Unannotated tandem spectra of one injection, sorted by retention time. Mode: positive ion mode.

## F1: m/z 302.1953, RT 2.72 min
72.049 6%
86.067 100%
87.070 4%
129.077 26%
132.077 39%
142.099 22%
143.095 58%
157.074 4%
171.091 6%
189.104 19%

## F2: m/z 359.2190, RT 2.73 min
86.067 73%
120.054 15%
141.079 26%
156.080 30%
166.065 17%
183.093 25%
187.088 12%
201.105 100%
212.075 16%
229.101 14%

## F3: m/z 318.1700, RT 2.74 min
86.067 69%
132.077 13%
144.057 17%
146.037 34%
157.111 19%
159.069 9%
188.051 100%
189.054 9%
203.121 6%
205.079 9%

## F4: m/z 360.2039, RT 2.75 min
86.067 36%
141.078 21%
155.095 6%
156.080 35%
166.064 6%
183.093 13%
184.077 5%
200.121 6%
201.105 100%
202.108 8%

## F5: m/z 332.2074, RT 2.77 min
86.067 76%
128.082 12%
132.077 6%
142.099 6%
154.100 7%
172.113 5%
173.108 100%
174.111 6%
199.162 8%
217.137 5%

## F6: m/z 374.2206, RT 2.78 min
84.014 14%
86.067 100%
102.027 15%
120.055 23%
131.093 22%
132.077 30%
197.110 58%
215.122 49%
242.134 36%
243.119 51%

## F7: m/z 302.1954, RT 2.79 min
72.049 20%
86.067 85%
87.070 5%
129.077 8%
132.077 6%
143.094 100%
144.097 6%
146.094 44%
171.091 10%
203.120 19%

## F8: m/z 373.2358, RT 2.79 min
86.067 100%
129.041 22%
131.093 26%
132.077 41%
157.111 20%
196.125 41%
197.110 68%
215.121 23%
242.134 45%
243.118 49%

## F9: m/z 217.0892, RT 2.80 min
83.019 47%
99.016 7%
101.031 19%
111.017 78%
113.033 24%
127.049 21%
129.030 7%
155.048 100%
156.051 8%
173.060 50%

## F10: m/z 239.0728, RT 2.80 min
86.066 11%
91.024 12%
118.057 12%
120.054 20%
130.040 20%
143.004 11%
169.046 12%
170.041 9%
181.057 14%
239.073 100%

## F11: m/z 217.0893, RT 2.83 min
83.019 67%
101.032 32%
111.017 83%
113.033 23%
127.049 13%
155.048 100%
160.053 17%
171.073 19%
173.061 42%
197.051 8%

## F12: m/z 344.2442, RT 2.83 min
70.033 23%
72.049 14%
86.066 100%
132.077 10%
183.129 10%
185.145 42%
187.125 30%
199.161 12%
229.138 54%
231.154 13%

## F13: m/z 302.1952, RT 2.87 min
72.049 38%
86.067 46%
87.070 2%
129.077 100%
130.080 5%
143.094 5%
146.094 35%
147.098 2%
157.075 4%
184.150 6%

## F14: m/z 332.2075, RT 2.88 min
72.049 25%
86.067 58%
120.055 13%
143.094 16%
146.094 100%
147.098 8%
159.091 42%
173.108 49%
201.104 6%
233.133 36%

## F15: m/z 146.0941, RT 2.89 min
65.006 4%
86.067 8%
89.009 8%
91.025 100%
92.028 11%
115.029 3%
117.031 95%
118.039 82%
119.038 4%
129.045 3%

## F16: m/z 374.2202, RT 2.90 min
72.049 24%
84.014 15%
86.067 44%
102.027 29%
138.067 20%
146.094 58%
156.080 29%
183.093 91%
201.105 100%
215.121 11%

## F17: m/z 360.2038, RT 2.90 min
72.049 14%
86.067 34%
127.062 20%
142.062 41%
146.095 36%
160.053 21%
169.076 13%
187.088 100%
201.105 31%
202.068 34%

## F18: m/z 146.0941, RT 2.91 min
65.006 3%
89.009 3%
90.017 5%
91.025 100%
92.027 6%
117.031 61%
118.039 76%
119.042 6%

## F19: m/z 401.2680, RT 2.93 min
86.066 100%
143.004 84%
143.095 38%
171.091 38%
281.119 54%
297.114 95%
299.130 63%
323.155 64%
325.170 49%
338.178 41%

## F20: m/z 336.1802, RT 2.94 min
86.067 19%
103.026 5%
120.055 100%
121.058 6%
129.077 4%
132.077 8%
143.094 34%
166.065 8%
177.082 5%
189.105 4%

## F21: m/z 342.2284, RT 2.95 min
70.033 61%
72.049 14%
86.067 40%
146.094 27%
169.112 15%
183.129 14%
185.145 12%
229.138 71%
243.155 100%
244.157 10%

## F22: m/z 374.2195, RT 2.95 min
72.049 46%
86.067 68%
102.028 41%
120.055 21%
146.094 98%
197.109 100%
201.104 100%
229.101 23%
257.135 62%
263.124 21%

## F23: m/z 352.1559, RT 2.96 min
86.067 23%
103.026 7%
120.055 100%
121.058 8%
146.037 18%
157.111 18%
159.069 8%
188.051 59%
189.053 5%
205.077 6%

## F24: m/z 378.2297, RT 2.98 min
86.067 40%
120.055 100%
136.051 73%
146.094 18%
176.087 24%
185.145 16%
207.095 12%
229.138 14%
233.146 10%
263.125 13%

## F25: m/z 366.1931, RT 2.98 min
72.049 6%
86.067 15%
114.064 8%
120.055 100%
121.058 10%
136.038 15%
159.091 62%
162.070 8%
180.082 27%
207.095 13%

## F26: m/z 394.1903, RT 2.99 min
86.067 24%
120.055 62%
141.079 19%
156.080 17%
166.065 12%
180.082 13%
187.088 14%
201.105 100%
236.133 13%
260.136 18%

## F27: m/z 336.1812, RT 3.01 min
86.067 10%
119.047 12%
120.055 100%
129.077 25%
158.075 25%
176.086 73%
177.085 19%
180.082 12%
271.073 10%
323.156 54%

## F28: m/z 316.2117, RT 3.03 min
86.067 100%
87.070 5%
143.094 73%
144.097 6%
146.094 90%
147.097 6%
171.092 18%
188.051 4%
203.121 37%
204.123 3%

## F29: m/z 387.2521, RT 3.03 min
84.014 16%
86.067 46%
120.055 12%
129.041 48%
146.094 36%
169.113 24%
196.125 100%
197.110 79%
214.137 49%
256.151 17%

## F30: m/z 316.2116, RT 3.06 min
86.066 100%
130.098 6%
143.094 68%
146.094 82%
159.069 5%
160.054 15%
171.092 14%
198.167 30%
202.067 20%
203.120 28%

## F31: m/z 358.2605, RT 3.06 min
86.066 100%
87.071 6%
143.004 10%
197.108 5%
199.162 42%
201.074 6%
245.170 7%
253.121 5%
279.163 6%
294.187 6%

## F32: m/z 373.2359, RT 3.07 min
86.067 100%
141.078 27%
146.094 60%
155.095 29%
166.065 18%
183.092 41%
200.120 50%
201.105 80%
261.130 16%
277.141 19%

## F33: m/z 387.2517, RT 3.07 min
86.067 82%
102.027 17%
129.041 30%
131.093 21%
146.094 57%
170.096 17%
196.125 34%
197.110 83%
215.121 100%
256.151 23%

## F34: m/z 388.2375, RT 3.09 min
84.014 22%
86.067 100%
129.041 31%
131.093 20%
146.094 62%
196.125 39%
197.109 79%
202.068 29%
215.121 89%
256.151 21%

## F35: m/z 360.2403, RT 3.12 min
86.067 100%
87.070 6%
142.099 17%
146.094 58%
187.124 49%
197.109 7%
199.162 16%
202.088 7%
245.169 7%
247.149 21%

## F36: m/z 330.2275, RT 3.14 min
86.067 100%
87.070 5%
146.094 88%
147.097 6%
157.111 69%
158.114 4%
185.109 8%
217.137 12%
284.209 6%
328.180 15%

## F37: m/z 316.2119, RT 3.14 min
86.067 100%
87.071 3%
143.094 71%
144.058 3%
144.078 4%
144.098 3%
146.094 28%
159.070 3%
171.092 4%
254.178 3%

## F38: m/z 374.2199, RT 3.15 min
86.067 46%
141.078 16%
142.099 7%
143.003 7%
146.094 28%
156.079 23%
183.092 12%
184.076 11%
201.105 100%
202.107 10%

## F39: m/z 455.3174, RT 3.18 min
86.067 76%
116.044 32%
120.055 16%
183.129 21%
185.145 18%
199.161 100%
200.165 15%
211.127 15%
227.158 61%
229.138 35%

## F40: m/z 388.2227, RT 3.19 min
143.004 35%
168.037 20%
169.045 19%
183.063 24%
201.075 47%
202.074 20%
236.133 100%
357.220 74%
357.722 28%
366.225 48%

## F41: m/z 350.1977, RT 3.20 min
86.066 22%
120.055 100%
121.057 9%
143.095 37%
146.094 23%
171.128 11%
180.083 14%
192.082 10%
236.132 10%
295.100 8%

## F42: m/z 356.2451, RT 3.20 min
86.067 100%
95.057 22%
132.077 19%
184.070 17%
199.162 40%
202.084 18%
236.133 18%
243.155 16%
267.102 24%
295.099 62%

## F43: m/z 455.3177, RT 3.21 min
70.033 18%
86.067 93%
116.045 31%
120.055 17%
183.129 99%
199.162 100%
211.126 66%
227.159 55%
229.137 23%
342.228 19%

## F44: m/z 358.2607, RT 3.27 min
72.049 21%
86.066 100%
87.070 5%
146.094 54%
183.092 11%
185.145 63%
186.148 6%
213.142 8%
245.170 11%
356.270 5%

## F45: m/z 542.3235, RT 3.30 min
127.007 32%
145.020 6%
185.078 100%
186.084 25%
249.127 5%
421.245 12%
437.242 4%
498.332 98%
499.336 32%
500.333 9%

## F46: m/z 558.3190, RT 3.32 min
143.004 35%
169.046 17%
183.063 15%
201.075 51%
202.081 17%
496.317 83%
497.320 27%
514.328 100%
515.331 32%
516.330 9%

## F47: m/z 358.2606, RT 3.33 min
72.049 24%
86.067 100%
87.069 4%
146.094 57%
147.097 4%
151.016 7%
185.145 92%
186.148 6%
213.142 9%
245.170 11%

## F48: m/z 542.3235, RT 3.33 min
127.007 26%
145.020 9%
185.078 41%
186.085 17%
421.246 15%
437.241 10%
496.316 7%
498.332 100%
499.335 33%
500.332 9%

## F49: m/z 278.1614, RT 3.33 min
109.074 11%
115.006 20%
118.060 24%
138.000 10%
143.004 68%
169.046 90%
184.070 100%
202.082 61%
232.153 15%
246.076 10%

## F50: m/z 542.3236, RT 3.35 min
127.007 25%
145.020 8%
185.078 62%
186.085 18%
403.234 5%
421.246 16%
437.242 6%
498.333 100%
499.336 33%
500.334 9%

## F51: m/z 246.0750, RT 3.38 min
113.998 12%
115.005 12%
118.060 7%
136.992 10%
138.000 18%
143.004 23%
168.039 6%
169.045 100%
170.048 8%
184.070 40%

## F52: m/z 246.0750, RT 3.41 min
113.998 12%
115.005 16%
118.060 7%
124.991 7%
136.992 8%
138.001 17%
143.004 24%
169.045 100%
170.048 10%
184.070 36%

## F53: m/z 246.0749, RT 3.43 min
113.998 12%
115.006 17%
118.061 10%
124.992 7%
136.993 6%
138.001 11%
143.004 28%
169.046 100%
184.070 35%
202.083 6%

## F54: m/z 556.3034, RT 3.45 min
143.004 19%
435.225 29%
453.237 100%
454.240 29%
479.278 36%
494.301 78%
495.304 26%
512.312 97%
513.315 33%
514.321 15%

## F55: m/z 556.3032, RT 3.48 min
143.004 21%
435.225 29%
453.237 100%
454.240 28%
479.277 39%
494.301 71%
495.304 25%
512.312 88%
513.316 29%
514.322 16%

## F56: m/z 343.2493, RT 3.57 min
109.074 3%
121.075 3%
133.076 3%
137.035 7%
143.004 4%
155.083 10%
156.152 4%
166.138 16%
184.150 100%
185.153 11%

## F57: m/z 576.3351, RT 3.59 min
236.133 25%
388.226 21%
406.237 59%
407.240 13%
408.235 7%
426.244 21%
427.247 6%
444.254 10%
558.326 15%
576.337 100%

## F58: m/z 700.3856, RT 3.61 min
137.037 17%
143.003 15%
184.053 22%
285.077 32%
638.383 84%
639.387 39%
640.384 19%
656.395 100%
657.395 33%
658.392 16%

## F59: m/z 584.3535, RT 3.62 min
104.079 11%
184.053 100%
185.058 5%
229.127 4%
236.133 4%
412.204 4%
466.253 4%
534.318 4%
581.326 4%
584.351 11%

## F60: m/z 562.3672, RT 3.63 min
184.053 27%
236.134 100%
426.243 20%
427.246 12%
444.290 24%
494.343 18%
495.347 11%
512.356 32%
560.339 16%
562.359 20%

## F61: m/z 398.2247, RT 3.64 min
86.067 4%
112.049 6%
168.059 3%
196.150 3%
238.145 2%
266.141 6%
284.153 24%
285.155 5%
380.215 8%
398.225 100%

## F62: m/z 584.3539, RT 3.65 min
86.067 6%
104.079 18%
184.053 100%
185.056 7%
199.161 6%
227.158 8%
497.305 5%
534.319 7%
566.347 5%
584.354 17%

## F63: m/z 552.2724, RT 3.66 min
184.054 100%
449.207 39%
451.255 39%
475.246 33%
490.271 87%
491.272 32%
492.284 38%
508.280 85%
510.297 58%
510.327 40%

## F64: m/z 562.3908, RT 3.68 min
236.133 100%
237.137 12%
390.242 32%
391.244 7%
444.291 21%
494.344 23%
512.355 46%
513.359 15%
526.372 11%
562.393 8%

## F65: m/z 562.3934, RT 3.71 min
236.133 100%
237.137 13%
390.241 47%
406.237 18%
444.290 20%
494.344 27%
512.354 42%
513.358 15%
526.370 11%
560.341 68%

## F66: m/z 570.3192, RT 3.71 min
184.053 22%
467.252 81%
468.256 25%
493.293 28%
494.298 18%
508.317 78%
509.320 32%
526.328 100%
527.332 40%
528.337 24%

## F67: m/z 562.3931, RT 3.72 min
236.133 100%
237.137 12%
390.241 42%
406.236 13%
444.290 24%
494.344 25%
512.355 47%
513.359 17%
526.371 10%
560.342 44%

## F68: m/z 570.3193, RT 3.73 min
184.053 47%
467.253 75%
493.294 34%
508.319 73%
509.321 25%
510.307 32%
510.325 35%
526.328 100%
527.331 43%
528.338 51%

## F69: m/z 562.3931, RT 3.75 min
236.134 100%
237.137 12%
390.241 52%
391.246 12%
428.259 9%
494.344 18%
512.356 44%
513.359 16%
526.371 10%
560.341 20%

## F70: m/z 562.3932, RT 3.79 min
147.021 29%
184.054 19%
236.133 100%
390.241 75%
391.244 19%
494.344 29%
512.354 81%
513.359 25%
526.370 15%
562.391 14%

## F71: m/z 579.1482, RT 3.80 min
131.024 93%
184.054 35%
236.134 51%
287.042 100%
353.219 66%
387.199 12%
390.241 13%
576.327 20%
576.377 21%
577.333 55%

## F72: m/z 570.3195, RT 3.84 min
449.243 24%
467.253 78%
468.257 23%
493.294 29%
508.317 80%
509.320 28%
510.312 9%
526.328 100%
527.331 33%
528.327 10%

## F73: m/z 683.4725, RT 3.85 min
137.035 5%
184.054 5%
349.190 3%
351.206 42%
352.208 9%
353.220 100%
354.224 20%
355.226 4%
367.196 3%
423.265 2%

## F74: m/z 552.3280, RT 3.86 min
104.079 10%
184.053 100%
185.056 9%
331.100 6%
473.231 6%
488.254 13%
506.265 17%
507.267 6%
510.296 6%
552.327 7%

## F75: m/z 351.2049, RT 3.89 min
105.042 20%
107.059 23%
109.074 24%
121.076 24%
133.077 20%
149.072 20%
285.172 22%
331.172 20%
349.189 33%
351.205 100%

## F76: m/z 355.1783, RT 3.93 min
107.057 14%
133.075 18%
143.004 23%
155.084 29%
169.045 18%
186.164 38%
337.170 20%
340.196 16%
353.219 100%
355.181 31%

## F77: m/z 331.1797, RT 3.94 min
145.041 9%
161.074 7%
171.059 16%
203.088 100%
204.092 11%
215.089 15%
227.126 8%
229.106 8%
267.160 8%
331.180 29%

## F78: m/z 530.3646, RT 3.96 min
144.078 3%
236.133 100%
237.136 13%
390.241 7%
430.274 7%
494.345 13%
495.348 4%
512.355 24%
513.358 9%
530.365 11%

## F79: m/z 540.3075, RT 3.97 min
143.004 70%
168.038 30%
177.034 12%
184.054 25%
201.074 25%
463.282 18%
478.306 90%
479.309 31%
496.317 100%
497.321 36%

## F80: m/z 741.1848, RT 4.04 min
119.023 5%
147.021 100%
148.024 12%
184.053 10%
287.042 24%
288.045 4%
353.221 10%
387.199 4%
651.372 4%
738.438 4%

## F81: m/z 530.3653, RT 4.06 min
236.133 100%
237.137 15%
390.241 16%
494.344 9%
510.339 11%
512.356 25%
513.359 8%
527.339 39%
528.348 38%
530.364 10%

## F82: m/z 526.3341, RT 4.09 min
144.079 2%
162.091 2%
236.133 16%
237.137 2%
365.222 1%
390.240 1%
508.324 2%
510.340 1%
512.355 1%
526.335 100%

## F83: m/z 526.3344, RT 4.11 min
144.079 3%
162.091 2%
184.053 2%
236.133 27%
237.137 2%
508.325 2%
510.337 6%
512.352 2%
524.310 2%
526.335 100%

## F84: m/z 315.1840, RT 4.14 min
109.074 11%
145.079 7%
147.057 100%
148.061 8%
149.073 11%
187.092 7%
197.113 8%
203.089 7%
269.176 7%
315.183 7%

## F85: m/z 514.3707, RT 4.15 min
144.078 3%
162.091 3%
184.053 13%
236.133 100%
237.137 11%
238.140 2%
455.211 3%
496.359 18%
497.363 7%
514.370 57%

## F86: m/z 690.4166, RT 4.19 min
183.063 31%
201.075 100%
202.079 17%
628.415 56%
629.418 26%
630.417 7%
646.426 60%
647.430 29%
648.429 8%
690.417 15%

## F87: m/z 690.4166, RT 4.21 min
183.063 19%
195.119 22%
201.074 70%
227.148 100%
277.202 22%
349.189 67%
367.237 53%
628.415 31%
646.426 32%
647.428 15%

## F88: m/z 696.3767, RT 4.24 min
107.022 11%
134.072 33%
149.037 10%
194.098 100%
195.101 15%
263.165 15%
281.177 13%
349.189 16%
351.204 5%
367.237 24%

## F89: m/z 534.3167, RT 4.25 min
86.067 4%
104.079 18%
124.974 4%
184.053 100%
185.057 5%
449.282 3%
500.310 2%
518.320 15%
519.325 3%
534.315 9%

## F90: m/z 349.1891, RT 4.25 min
91.025 34%
107.060 47%
119.061 34%
121.075 40%
133.076 38%
145.076 36%
159.094 41%
333.198 60%
347.173 53%
349.188 100%

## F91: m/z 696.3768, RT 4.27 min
184.053 8%
194.098 100%
195.101 13%
281.177 17%
299.188 6%
341.201 9%
349.188 17%
351.204 11%
365.221 7%
367.237 26%

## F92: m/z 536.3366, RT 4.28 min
86.067 3%
104.079 12%
124.975 3%
184.053 100%
185.057 6%
433.287 2%
449.282 15%
450.285 4%
534.316 11%

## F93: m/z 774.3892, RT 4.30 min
134.072 12%
184.053 17%
194.099 100%
195.101 15%
211.130 11%
221.115 28%
239.128 12%
261.206 10%
441.313 11%
534.281 23%

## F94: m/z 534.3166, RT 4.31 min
104.079 5%
184.053 88%
185.059 4%
433.287 20%
434.292 5%
449.282 100%
450.286 22%
459.266 6%
477.278 5%
531.421 19%

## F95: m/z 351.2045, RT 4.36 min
93.041 9%
95.058 8%
133.077 9%
159.094 12%
168.059 20%
184.056 8%
240.159 100%
331.148 20%
349.160 68%
351.205 19%

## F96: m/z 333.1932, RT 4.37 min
98.955 7%
105.042 7%
109.075 8%
121.074 7%
133.076 9%
145.077 10%
147.057 7%
147.093 7%
159.094 10%
333.193 100%

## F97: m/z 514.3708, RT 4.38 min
144.079 5%
236.133 100%
237.137 12%
478.348 4%
494.344 10%
495.347 3%
496.360 24%
497.363 8%
512.355 75%

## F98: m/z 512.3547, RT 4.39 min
144.078 4%
162.091 2%
236.133 100%
237.137 11%
494.344 9%
495.348 3%
496.359 7%
512.355 72%

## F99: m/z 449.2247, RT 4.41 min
93.041 31%
109.075 26%
119.059 24%
133.077 37%
147.094 30%
151.089 83%
161.111 33%
277.202 100%
278.207 26%
351.244 50%

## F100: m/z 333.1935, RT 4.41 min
105.043 35%
107.057 33%
109.075 33%
121.076 47%
131.061 54%
135.093 34%
145.077 37%
147.093 37%
171.096 45%
333.195 100%

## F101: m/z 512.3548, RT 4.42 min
144.078 5%
236.133 100%
237.137 12%
389.277 2%
478.349 9%
494.343 7%
496.360 50%
497.363 12%
498.371 3%
512.355 50%

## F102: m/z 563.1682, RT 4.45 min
91.025 5%
215.016 4%
263.056 18%
264.060 3%
291.053 100%
292.056 23%
293.058 2%
309.064 32%
310.067 6%

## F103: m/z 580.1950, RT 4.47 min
91.024 16%
159.094 17%
184.054 18%
291.052 100%
292.056 18%
309.064 61%
310.065 23%
335.211 18%
577.354 26%
578.373 16%

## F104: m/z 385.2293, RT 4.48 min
131.061 7%
133.077 11%
145.078 100%
146.081 14%
147.094 6%
161.110 6%
171.095 7%
183.096 6%
197.113 5%
385.229 37%

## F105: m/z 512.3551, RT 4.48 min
144.080 4%
147.022 5%
236.133 100%
237.136 10%
342.271 4%
494.345 7%
496.360 14%
498.374 7%
510.330 4%
512.354 48%

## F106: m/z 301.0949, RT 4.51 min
145.078 5%
167.012 20%
243.050 4%
256.059 15%
257.066 59%
258.071 10%
285.064 15%
286.071 100%
287.075 14%
301.095 99%

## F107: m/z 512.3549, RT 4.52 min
144.079 4%
147.021 5%
236.134 100%
237.137 11%
494.344 7%
495.348 3%
496.361 12%
497.363 3%
498.374 3%
512.356 65%

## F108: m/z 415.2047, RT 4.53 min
91.025 4%
107.058 12%
117.043 2%
119.060 100%
120.063 12%
133.040 4%
135.056 16%

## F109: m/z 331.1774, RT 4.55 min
105.042 20%
107.058 26%
109.074 27%
133.077 28%
183.096 19%
197.116 20%
203.089 29%
243.121 19%
285.172 26%
331.177 100%

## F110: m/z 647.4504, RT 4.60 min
299.189 3%
331.178 31%
332.181 19%
333.188 5%
335.209 100%
336.213 23%
337.221 8%

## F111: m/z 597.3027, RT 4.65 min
95.057 6%
98.956 6%
109.074 4%
154.988 15%
173.001 4%
261.022 4%
263.222 7%
335.064 4%
337.264 100%
338.267 26%

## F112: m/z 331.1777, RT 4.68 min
95.057 8%
109.074 10%
284.054 13%
285.063 34%
296.055 28%
313.060 48%
314.067 100%
315.070 17%
329.091 71%
331.177 15%

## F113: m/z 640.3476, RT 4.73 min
140.047 11%
147.021 14%
188.072 30%
293.199 25%
333.193 52%
337.264 100%
338.268 24%
538.290 17%
556.303 40%
557.305 14%

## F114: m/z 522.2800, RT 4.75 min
88.009 9%
98.956 11%
106.022 12%
154.988 16%
173.000 17%
184.053 18%
263.223 11%
337.264 100%
338.267 25%
350.260 12%

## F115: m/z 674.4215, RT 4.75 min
184.070 35%
201.074 44%
202.082 74%
246.075 76%
576.397 64%
594.408 100%
595.410 47%
612.419 58%
630.430 75%
631.435 34%

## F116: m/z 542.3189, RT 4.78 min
86.066 8%
104.080 4%
146.959 100%
240.084 5%
337.264 66%
338.268 18%
359.245 8%
483.244 66%
484.247 18%
542.319 27%

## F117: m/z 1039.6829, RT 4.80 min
184.054 100%
185.056 6%
337.266 3%
478.289 3%
502.324 2%
520.337 51%
521.340 14%
522.342 3%
542.321 8%
1039.678 5%

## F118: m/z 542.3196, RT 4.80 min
86.067 9%
146.958 100%
184.053 37%
337.264 63%
338.267 17%
381.308 8%
483.244 56%
484.248 13%
539.295 8%
542.319 19%

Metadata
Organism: Tricholoma portentosum
Acquired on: impact HD
Sample: extract: methanol; material: mushroom fruiting body tissue; setting: wild collected, mushroom festival, rural
Data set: Mount Pisgah Mushrooms 2019 Samples
